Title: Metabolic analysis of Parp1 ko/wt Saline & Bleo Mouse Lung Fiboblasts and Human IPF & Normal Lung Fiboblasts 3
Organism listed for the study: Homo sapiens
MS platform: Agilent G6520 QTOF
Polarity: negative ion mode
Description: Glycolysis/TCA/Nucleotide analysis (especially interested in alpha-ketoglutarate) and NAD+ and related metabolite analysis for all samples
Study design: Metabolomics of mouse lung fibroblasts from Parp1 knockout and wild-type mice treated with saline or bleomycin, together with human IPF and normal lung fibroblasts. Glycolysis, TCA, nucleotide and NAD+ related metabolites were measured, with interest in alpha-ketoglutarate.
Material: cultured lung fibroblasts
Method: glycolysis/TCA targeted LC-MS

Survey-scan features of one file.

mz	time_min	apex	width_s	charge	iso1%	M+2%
193.052	19.12	8.5e2	7	-	-	-
1080.005	19.12	7.0e2	55	-	-	-
856.978	19.14	8.4e2	20	-	-	-
227.203	19.14	7.6e2	9	-	-	-
195.032	19.14	6.7e2	14	-	-	-
299.001	19.14	6.2e2	13	-	-	-
156.948	19.14	5.9e2	9	-	-	-
635.355	19.16	5.9e2	26	1	53	-
742.066	19.17	1.1e3	15	-	-	-
489.272	19.17	7.2e2	9	-	-	-
219.842	19.17	6.1e2	9	-	-	-
241.215	19.19	8.2e2	75	-	-	-
661.373	19.19	4.8e2	33	-	-	-
155.946	19.21	6.6e2	11	-	-	-
470.257	19.21	5.4e2	27	-	-	-
501.258	19.21	5.0e2	11	-	-	-
284.265	19.22	7.4e2	10	-	-	-
472.249	19.22	4.9e2	15	-	-	-
371.973	19.24	7.7e2	15	-	-	-
197.807	19.24	5.8e2	26	-	-	-
488.287	19.24	5.6e2	26	-	-	-
410.080	19.24	5.5e2	7	-	-	-
515.283	19.24	5.4e2	26	-	-	-
276.931	19.24	5.0e2	12	-	-	-
199.169	19.24	4.8e2	10	-	-	-
417.090	19.26	6.6e2	17	-	-	-
117.017	19.26	5.5e2	8	-	-	-
378.989	19.27	1.0e3	14	-	-	-
209.931	19.27	8.7e2	13	-	-	-
425.093	19.27	7.1e2	21	-	-	-
255.820	19.29	7.6e2	15	-	-	-
156.943	19.29	5.6e2	20	-	-	-
635.356	19.30	6.3e2	28	-	-	-
488.278	19.30	5.3e2	27	-	-	-
503.277	19.32	5.5e2	14	-	-	-
284.269	19.34	9.0e2	9	-	-	-
129.023	19.34	8.7e2	16	-	-	-
378.994	19.34	7.8e2	13	-	-	-
255.821	19.35	8.5e2	20	-	-	-
259.921	19.35	6.2e2	13	-	-	-
195.908	19.35	5.5e2	9	-	-	-
709.937	19.35	5.4e2	36	-	-	-
192.956	19.37	5.4e2	29	-	-	-
263.054	19.39	6.7e2	24	-	-	-
276.932	19.39	6.0e2	14	-	-	-
489.282	19.40	8.3e2	43	-	-	-
155.945	19.40	7.7e2	32	-	-	-
287.913	19.40	6.0e2	9	-	-	-
281.247	19.40	5.3e2	46	-	-	-
171.135	19.42	6.8e2	40	-	-	-
196.978	19.44	1.1e3	10	-	-	-
314.907	19.44	7.8e2	22	-	-	-
143.107	19.44	7.4e2	11	-	-	-
366.885	19.44	5.5e2	16	-	-	-
489.276	19.45	6.9e2	6	-	-	-
325.014	19.45	6.1e2	13	-	-	-
227.201	19.47	8.7e2	34	-	-	-
208.070	19.49	9.2e2	12	-	-	-
939.999	19.49	8.1e2	13	-	-	-
257.925	19.49	7.2e2	41	-	-	-
1007.999	19.49	7.0e2	11	-	-	-
989.017	19.49	6.2e2	6	-	-	-
709.947	19.49	5.0e2	8	-	-	-
130.087	19.49	4.8e2	9	-	-	-
299.006	19.50	7.5e2	22	-	-	-
513.291	19.50	7.3e2	13	-	-	-
274.053	19.50	5.6e2	36	-	-	-
311.909	19.52	5.7e2	39	-	-	-
345.088	19.52	5.6e2	13	-	-	-
235.180	19.54	7.2e2	85	-	-	-
287.911	19.54	7.2e2	35	-	-	-
193.054	19.55	8.7e2	12	-	-	-
257.818	19.55	7.2e2	45	-	-	-
489.283	19.57	9.6e2	18	-	-	-
310.902	19.57	5.9e2	18	-	-	-
444.242	19.57	5.7e2	19	-	-	-
177.037	19.57	5.6e2	21	-	-	-
996.277	19.59	8.4e2	22	-	-	-
143.109	19.59	7.4e2	5	-	-	-
259.919	19.59	6.3e2	12	-	-	-
958.239	19.59	6.2e2	6	-	-	-
444.235	19.59	5.5e2	20	-	-	-
757.974	19.59	5.1e2	6	-	-	-
116.969	19.60	8.6e2	16	-	-	-
343.068	19.64	8.0e2	8	-	-	-
503.270	19.64	7.0e2	20	-	-	-
314.902	19.65	7.0e2	7	-	-	-
270.938	19.65	6.0e2	26	-	-	-
171.104	19.65	5.3e2	10	-	-	-
219.845	19.65	5.1e2	32	-	-	-
195.907	19.67	5.1e2	9	-	-	-
501.261	19.67	5.1e2	15	-	-	-
292.888	19.70	9.7e2	8	-	-	-
116.972	19.70	8.9e2	18	-	-	-
208.071	19.70	6.6e2	23	-	-	-
327.014	19.70	6.2e2	5	-	-	-
1008.006	19.70	5.0e2	8	-	-	-
331.915	19.70	4.9e2	18	-	-	-
195.030	19.72	7.5e2	30	-	-	-
257.821	19.74	6.9e2	12	-	-	-
192.961	19.74	6.7e2	9	-	-	-
488.282	19.74	5.2e2	40	-	-	-
444.240	19.74	4.9e2	10	-	-	-
503.278	19.75	5.5e2	13	-	-	-
259.921	19.77	6.6e2	13	-	-	-
314.906	19.79	9.2e2	54	-	-	-
130.087	19.79	7.2e2	27	-	-	-
116.928	19.79	6.0e2	10	-	-	-
195.809	19.79	5.1e2	13	-	-	-
274.049	19.80	6.2e2	12	-	-	-
263.054	19.82	6.8e2	8	-	-	-
1034.989	19.84	8.4e2	46	-	-	-
281.247	19.84	8.1e2	7	-	-	-
227.198	19.84	7.7e2	10	-	-	-
882.023	19.84	7.6e2	40	-	-	-
707.995	19.84	6.9e2	9	-	-	-
1010.018	19.84	6.0e2	22	-	-	-
909.056	19.84	5.8e2	50	-	-	-
142.018	19.84	5.5e2	10	-	-	-
444.234	19.84	5.2e2	12	-	-	-
311.907	19.85	7.1e2	8	-	-	-
433.292	19.85	6.2e2	40	-	-	-
329.917	19.85	5.2e2	9	-	-	-
294.989	19.87	9.9e2	12	-	-	-
255.823	19.87	7.9e2	9	-	-	-
503.271	19.88	7.3e2	11	-	-	-
209.066	19.88	6.2e2	30	-	-	-
470.252	19.88	5.8e2	17	-	-	-
197.038	19.93	1.1e3	16	-	-	-
143.106	19.93	8.6e2	85	-	-	-
196.902	19.93	6.2e2	11	-	-	-
248.042	19.95	7.0e2	20	-	-	-
259.919	19.95	6.4e2	11	-	-	-
331.920	19.95	6.3e2	15	-	-	-
513.292	19.95	4.9e2	25	-	-	-
337.897	19.98	5.3e2	16	-	-	-
156.945	20.00	8.4e2	31	-	-	-
193.051	20.00	8.1e2	7	-	-	-
270.939	20.00	4.9e2	8	-	-	-
515.286	20.00	4.8e2	14	-	-	-
299.005	20.02	7.3e2	17	-	-	-
211.932	20.02	5.4e2	13	-	-	-
212.927	20.07	5.1e2	20	-	-	-
364.892	20.08	7.5e2	10	-	-	-
223.018	20.10	1.1e3	20	-	-	-
1046.013	20.10	1.0e3	5	-	-	-
116.969	20.10	1.0e3	8	-	-	-
427.016	20.10	8.3e2	12	-	-	-
332.914	20.10	8.0e2	35	-	-	-
909.059	20.10	7.9e2	8	-	-	-
262.062	20.10	5.9e2	11	-	-	-
142.017	20.10	5.7e2	5	-	-	-
994.025	20.10	5.0e2	33	-	-	-
274.050	20.12	6.6e2	44	-	-	-
192.957	20.12	5.4e2	41	-	-	-
635.356	20.13	7.2e2	43	-	-	-
250.976	20.13	5.2e2	7	-	-	-
177.036	20.13	5.0e2	7	-	-	-
856.984	20.15	9.7e2	6	-	-	-
603.957	20.15	7.3e2	9	-	-	-
208.068	20.15	5.6e2	7	-	-	-
193.054	20.17	9.9e2	28	-	-	-
433.294	20.18	7.3e2	79	-	-	-
329.919	20.18	6.7e2	25	-	-	-
325.017	20.20	9.5e2	42	-	-	-
281.247	20.22	9.4e2	23	-	-	-
364.886	20.22	8.7e2	6	-	-	-
255.823	20.22	6.9e2	10	-	-	-
174.988	20.22	6.1e2	7	-	-	-
331.915	20.22	5.9e2	22	-	-	-
1005.004	20.22	5.4e2	12	-	-	-
981.749	20.22	4.9e2	6	-	-	-
444.240	20.23	6.0e2	60	-	-	-
211.928	20.23	5.8e2	21	-	-	-
294.993	20.25	8.2e2	68	-	-	-
116.970	20.27	8.1e2	33	-	-	-
310.900	20.27	7.9e2	37	-	-	-
257.818	20.28	9.9e2	57	-	-	-
195.904	20.28	6.2e2	25	-	-	-
909.053	20.28	6.0e2	8	-	-	-
221.841	20.30	5.6e2	45	-	-	-
209.065	20.30	5.5e2	30	-	-	-
284.266	20.32	1.0e3	82	-	-	-
1007.999	20.35	1.0e3	7	-	-	-
961.006	20.35	1.0e3	6	-	-	-
171.137	20.35	1.0e3	72	-	-	-
1063.021	20.35	9.9e2	33	-	-	-
253.215	20.35	9.7e2	7	-	-	-
856.981	20.35	9.5e2	17	-	-	-
709.941	20.35	9.2e2	18	-	-	-
796.022	20.35	8.9e2	8	-	-	-
1080.011	20.35	8.8e2	63	-	-	-
1010.022	20.35	8.5e2	29	-	-	-
250.978	20.35	6.1e2	7	-	-	-
270.934	20.35	6.0e2	15	-	-	-
725.529	20.35	5.6e2	7	-	-	-
116.070	20.35	4.9e2	9	-	-	-
292.887	20.37	8.7e2	10	-	-	-
208.070	20.37	6.6e2	24	-	-	-
248.045	20.37	6.5e2	14	-	-	-
